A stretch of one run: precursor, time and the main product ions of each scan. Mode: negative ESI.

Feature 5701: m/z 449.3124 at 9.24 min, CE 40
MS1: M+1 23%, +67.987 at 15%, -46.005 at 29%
63.0460 (100) 160.6466 (95) 206.2864 (89) 99.0044 (89) 183.7602 (82) 75.7370 (79) 154.0004 (77)

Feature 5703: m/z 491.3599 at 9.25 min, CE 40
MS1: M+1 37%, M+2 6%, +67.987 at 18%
301.7707 (100) 301.8127 (83) 376.8636 (41) 99.8951 (36) 314.0845 (33) 453.4896 (32) 90.1093 (31)

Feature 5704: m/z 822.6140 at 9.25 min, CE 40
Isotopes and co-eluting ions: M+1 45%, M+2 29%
61.9870 (100) 301.7699 (14) 301.8116 (13) 166.2987 (6) 63.5489 (5) 89.3822 (5) 92.3513 (5)

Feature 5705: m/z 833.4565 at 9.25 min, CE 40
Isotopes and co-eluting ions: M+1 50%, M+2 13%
301.7824 (100) 584.2588 (22) 340.1777 (20) 329.8611 (18)

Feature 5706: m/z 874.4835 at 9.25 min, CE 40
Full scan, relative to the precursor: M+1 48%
83.0242 (100) 301.7946 (59) 749.3907 (56) 508.8342 (50)

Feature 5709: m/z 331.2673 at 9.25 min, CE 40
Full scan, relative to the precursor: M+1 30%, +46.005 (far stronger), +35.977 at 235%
331.2674 (100) 313.2570 (12) 295.2464 (9) 301.8057 (8) 301.7747 (7) 57.0557 (6) 53.9589 (6) 71.9682 (6) 78.8901 (5)

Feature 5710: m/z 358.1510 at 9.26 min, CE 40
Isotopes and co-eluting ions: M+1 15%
59.0127 (100) 301.7921 (35) 298.1314 (31) 187.9513 (30) 83.0676 (28)

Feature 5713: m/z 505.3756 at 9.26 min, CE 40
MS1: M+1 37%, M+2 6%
59.0126 (100) 301.7857 (8) 445.3549 (8) 105.2600 (5) 189.6490 (4) 106.2466 (4)

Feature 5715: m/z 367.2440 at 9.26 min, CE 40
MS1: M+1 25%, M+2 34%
301.7852 (100) 190.0858 (24) 198.9044 (24) 207.1413 (22) 103.8758 (22) 98.9956 (22) 355.3634 (21) 99.0034 (20)

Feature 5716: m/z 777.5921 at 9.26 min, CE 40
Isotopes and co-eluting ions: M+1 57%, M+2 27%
627.5189 (100) 717.5673 (41) 519.3224 (30) 324.7701 (27) 96.1276 (26) 197.0793 (24) 56.8982 (24)

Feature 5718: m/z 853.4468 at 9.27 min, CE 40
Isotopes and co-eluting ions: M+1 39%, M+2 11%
61.9870 (100)

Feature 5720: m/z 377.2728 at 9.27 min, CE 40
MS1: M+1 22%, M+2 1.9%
256.3336 (100) 229.3526 (88) 57.2721 (87) 60.6515 (86) 78.3945 (84) 365.7389 (84) 156.4860 (82)

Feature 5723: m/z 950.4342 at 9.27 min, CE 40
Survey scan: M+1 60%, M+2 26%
115.9196 (100) 158.9744 (34) 301.7875 (22) 333.7368 (9) 259.0277 (8) 476.5342 (8) 116.9274 (8) 830.9142 (8) 78.0336 (7)

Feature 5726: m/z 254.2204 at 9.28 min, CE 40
254.2204 (100) 72.9157 (8) 107.4530 (7) 72.8465 (7) 228.4339 (7) 125.5603 (7) 179.1386 (7) 184.2638 (7) 153.2071 (7)

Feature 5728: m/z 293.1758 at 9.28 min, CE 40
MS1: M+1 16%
221.1541 (100) 236.1051 (75) 220.1460 (65) 293.1778 (62) 96.9590 (40) 193.1588 (40) 136.0885 (20) 192.1153 (17) 249.1860 (15) 205.1233 (9) 177.0910 (7) 71.0129 (7) 54.0563 (6) 218.8693 (5)

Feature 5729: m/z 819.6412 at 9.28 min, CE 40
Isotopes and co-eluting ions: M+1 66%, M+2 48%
301.7893 (100) 627.5209 (63) 759.6122 (35) 655.5385 (24) 381.9544 (22) 218.9434 (22)

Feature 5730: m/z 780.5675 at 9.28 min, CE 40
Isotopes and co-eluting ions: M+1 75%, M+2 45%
61.9870 (100) 301.7955 (9) 228.4518 (7) 77.6386 (7) 190.5612 (7) 109.6719 (7) 182.3801 (7) 117.0116 (7) 110.4050 (6) 138.7758 (6) 92.4019 (6) 106.7229 (6)

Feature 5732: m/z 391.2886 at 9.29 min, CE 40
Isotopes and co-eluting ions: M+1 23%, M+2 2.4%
59.0126 (100) 301.8030 (4)

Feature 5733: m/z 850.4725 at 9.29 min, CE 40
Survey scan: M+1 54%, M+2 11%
59.0125 (100) 301.7867 (21) 243.1592 (5) 61.9871 (4) 266.0799 (4) 71.9466 (4)

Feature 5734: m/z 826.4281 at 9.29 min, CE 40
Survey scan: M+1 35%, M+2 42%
301.7907 (100) 436.4044 (49) 91.9962 (48) 77.8763 (45) 348.0923 (43) 86.0981 (42)

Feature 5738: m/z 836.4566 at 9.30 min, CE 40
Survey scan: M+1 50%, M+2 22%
301.8073 (100) 301.7715 (75) 379.3233 (46) 778.0737 (45) 140.9051 (43) 248.8952 (39)

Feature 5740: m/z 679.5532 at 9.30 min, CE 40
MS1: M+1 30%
59.0126 (100) 301.7984 (70) 322.3190 (48) 288.1093 (48) 287.7581 (46) 78.9939 (38)

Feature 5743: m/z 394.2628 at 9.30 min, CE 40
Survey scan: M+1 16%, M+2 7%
61.9872 (100) 59.0128 (23) 301.7820 (22) 197.8626 (17) 234.8054 (16) 89.9242 (15) 183.0092 (14) 89.9307 (13)

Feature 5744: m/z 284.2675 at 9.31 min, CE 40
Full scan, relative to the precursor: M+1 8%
284.2675 (100) 151.0862 (5) 231.0380 (5) 96.9097 (5)

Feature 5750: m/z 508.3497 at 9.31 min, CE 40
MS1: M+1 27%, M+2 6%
301.7845 (100) 61.9871 (93) 59.0126 (25) 121.9139 (20) 108.9008 (18) 98.0187 (18) 432.7512 (16)

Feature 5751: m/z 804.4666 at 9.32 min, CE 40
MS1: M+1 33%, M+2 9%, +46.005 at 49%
479.4823 (100) 804.4670 (46) 301.7996 (22) 719.9224 (9) 109.9800 (8) 117.8884 (7)

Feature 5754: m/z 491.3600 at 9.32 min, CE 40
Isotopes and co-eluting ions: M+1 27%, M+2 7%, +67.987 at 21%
301.8064 (100) 229.2013 (34) 327.3463 (32) 63.9949 (28) 52.0499 (27)

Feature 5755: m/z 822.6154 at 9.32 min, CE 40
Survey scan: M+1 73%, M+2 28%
61.9870 (100) 301.7816 (12) 240.8354 (5) 153.8723 (5) 152.1017 (5) 734.0071 (5) 525.7601 (5)

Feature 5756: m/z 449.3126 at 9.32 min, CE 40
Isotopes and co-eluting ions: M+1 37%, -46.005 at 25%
301.7939 (100) 327.3277 (72) 54.3191 (62) 159.3120 (58) 300.7238 (56)

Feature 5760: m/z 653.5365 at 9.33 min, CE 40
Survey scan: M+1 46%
59.0124 (100) 301.7965 (34) 232.6197 (23) 221.5695 (20) 89.6376 (20)

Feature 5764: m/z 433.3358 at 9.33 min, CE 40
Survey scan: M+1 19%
59.0125 (100) 301.7896 (40) 56.0642 (24) 203.0404 (22) 59.0822 (20) 57.0365 (19) 182.0773 (19)

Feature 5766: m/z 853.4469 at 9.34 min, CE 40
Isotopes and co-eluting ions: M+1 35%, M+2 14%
61.9870 (100) 301.8025 (7) 765.2821 (6) 368.1528 (6) 361.2325 (6) 94.9638 (5) 98.0654 (5) 169.1366 (5)

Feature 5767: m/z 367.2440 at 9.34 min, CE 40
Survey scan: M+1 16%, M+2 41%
301.7906 (100) 174.1129 (88) 103.8837 (87) 209.7753 (85) 101.9122 (76)

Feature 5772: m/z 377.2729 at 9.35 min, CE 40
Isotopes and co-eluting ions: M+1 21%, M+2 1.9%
301.7844 (100) 73.6198 (63) 214.3528 (59) 152.3259 (59) 116.8713 (57) 70.4480 (54)

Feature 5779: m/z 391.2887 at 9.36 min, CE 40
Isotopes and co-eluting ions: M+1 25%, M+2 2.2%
59.0125 (100)

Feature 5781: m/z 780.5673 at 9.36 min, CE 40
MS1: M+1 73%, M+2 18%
61.9871 (100) 301.7931 (8) 59.0092 (5) 641.6058 (5) 246.2516 (5)

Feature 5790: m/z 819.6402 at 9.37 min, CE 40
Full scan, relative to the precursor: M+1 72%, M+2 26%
627.5187 (100) 759.6105 (58) 301.7906 (36) 417.0438 (30)

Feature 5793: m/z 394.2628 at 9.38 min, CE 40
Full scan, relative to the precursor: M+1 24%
61.9870 (100) 59.0127 (18) 86.0245 (17) 326.1854 (17) 312.1697 (14) 218.0995 (13) 63.9330 (13) 67.9927 (12)

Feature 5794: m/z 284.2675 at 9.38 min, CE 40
284.2677 (100) 259.3116 (6) 200.9661 (6) 225.9192 (5) 121.0118 (5)

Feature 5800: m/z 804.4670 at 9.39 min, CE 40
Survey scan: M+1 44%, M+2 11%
479.4828 (100) 804.4645 (32) 301.8085 (6) 301.7715 (5) 259.0084 (3) 542.5616 (3)

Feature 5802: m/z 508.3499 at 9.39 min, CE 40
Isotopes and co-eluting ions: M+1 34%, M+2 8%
61.9871 (100) 301.7973 (80) 197.1518 (19) 484.2212 (19) 124.9006 (18) 86.0247 (18) 86.9390 (17)

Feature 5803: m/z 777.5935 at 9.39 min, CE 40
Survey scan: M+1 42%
627.5219 (100) 717.5705 (44) 261.1778 (39) 370.8193 (36)

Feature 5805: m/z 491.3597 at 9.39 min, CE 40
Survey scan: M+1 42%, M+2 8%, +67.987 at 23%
301.7888 (100) 52.7694 (19) 412.9244 (19) 179.3038 (19) 88.1373 (19) 452.4342 (17) 88.3445 (16) 58.7052 (16) 97.5519 (16) 63.7824 (16) 68.1512 (15) 177.5633 (15)

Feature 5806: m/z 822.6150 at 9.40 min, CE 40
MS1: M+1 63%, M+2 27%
61.9870 (100) 301.7943 (6) 194.1375 (4) 382.7671 (4) 79.0808 (3)

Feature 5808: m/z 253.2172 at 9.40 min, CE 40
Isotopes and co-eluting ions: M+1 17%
253.2172 (100) 73.0202 (1)

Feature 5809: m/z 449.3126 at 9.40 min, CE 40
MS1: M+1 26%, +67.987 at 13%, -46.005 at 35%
301.7862 (100) 61.9871 (56) 335.9634 (48) 407.7244 (44) 77.9316 (41) 62.0365 (39)

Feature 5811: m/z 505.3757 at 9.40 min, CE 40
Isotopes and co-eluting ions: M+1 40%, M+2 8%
59.0126 (100) 301.7931 (12) 445.3543 (10) 422.2236 (6) 195.0581 (5) 108.9355 (4) 107.0684 (4)

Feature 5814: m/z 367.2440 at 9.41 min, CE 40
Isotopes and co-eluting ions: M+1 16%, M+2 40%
301.8025 (100) 147.8922 (91) 202.9877 (89) 52.9931 (78)

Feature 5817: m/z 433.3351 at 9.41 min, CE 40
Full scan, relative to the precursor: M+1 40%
59.0127 (100) 313.0271 (25) 256.7325 (23) 61.9873 (23)

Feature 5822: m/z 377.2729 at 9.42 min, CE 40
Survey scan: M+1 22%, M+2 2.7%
301.7984 (100) 95.8419 (64) 86.3270 (60) 220.2299 (60) 230.2817 (59) 313.6487 (56) 60.5880 (56) 73.7973 (51) 131.2520 (50) 77.4422 (50)

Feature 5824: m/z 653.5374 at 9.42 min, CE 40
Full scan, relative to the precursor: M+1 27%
59.0127 (100) 301.8016 (36) 141.2001 (33) 185.2474 (32) 87.1430 (31) 61.2646 (29) 56.9388 (27)

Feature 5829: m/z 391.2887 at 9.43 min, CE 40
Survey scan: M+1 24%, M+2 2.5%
59.0125 (100)

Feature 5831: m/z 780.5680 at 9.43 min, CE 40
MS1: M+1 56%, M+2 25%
61.9870 (100) 202.0822 (5) 107.1147 (5) 99.9989 (5)

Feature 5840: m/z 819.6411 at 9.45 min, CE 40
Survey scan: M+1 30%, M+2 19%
627.5189 (100) 301.7919 (54) 759.6187 (37) 424.8055 (29) 590.6241 (29) 422.8641 (26) 168.8611 (24) 116.9232 (24)

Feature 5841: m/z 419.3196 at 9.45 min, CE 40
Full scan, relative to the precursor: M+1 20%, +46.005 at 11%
59.0127 (100) 301.7847 (81) 205.2434 (48) 92.8902 (36) 86.0215 (36)

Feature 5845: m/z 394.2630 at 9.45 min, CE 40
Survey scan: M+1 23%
61.9872 (100) 59.0129 (22) 301.7797 (20) 312.1696 (12)

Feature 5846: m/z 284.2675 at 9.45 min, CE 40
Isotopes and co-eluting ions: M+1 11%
284.2678 (100) 61.9872 (6) 245.8035 (6) 218.2379 (6) 242.1888 (5)

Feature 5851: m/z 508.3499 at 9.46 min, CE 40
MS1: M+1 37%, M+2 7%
61.9870 (100) 301.7782 (26) 301.8103 (25) 152.8125 (21) 177.0264 (19) 52.9840 (17)

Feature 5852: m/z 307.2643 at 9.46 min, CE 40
307.2629 (100) 301.7886 (17) 279.0806 (15) 61.9871 (14) 217.8339 (13) 124.9055 (12)

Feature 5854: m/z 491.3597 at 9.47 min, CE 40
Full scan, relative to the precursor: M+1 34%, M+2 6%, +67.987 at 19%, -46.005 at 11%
301.7799 (100) 318.1489 (24) 128.7464 (24) 77.6389 (23) 93.4817 (22) 274.6839 (22) 453.6317 (21) 71.8280 (19) 77.3181 (19) 71.3425 (19) 66.6726 (19) 50.5424 (18)

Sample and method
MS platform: Thermo Q Exactive HF hybrid Orbitrap
Study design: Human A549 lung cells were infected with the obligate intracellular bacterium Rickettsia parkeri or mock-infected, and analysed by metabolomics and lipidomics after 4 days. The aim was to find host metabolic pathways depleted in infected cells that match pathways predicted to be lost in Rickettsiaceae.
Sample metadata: run type: blank
Title: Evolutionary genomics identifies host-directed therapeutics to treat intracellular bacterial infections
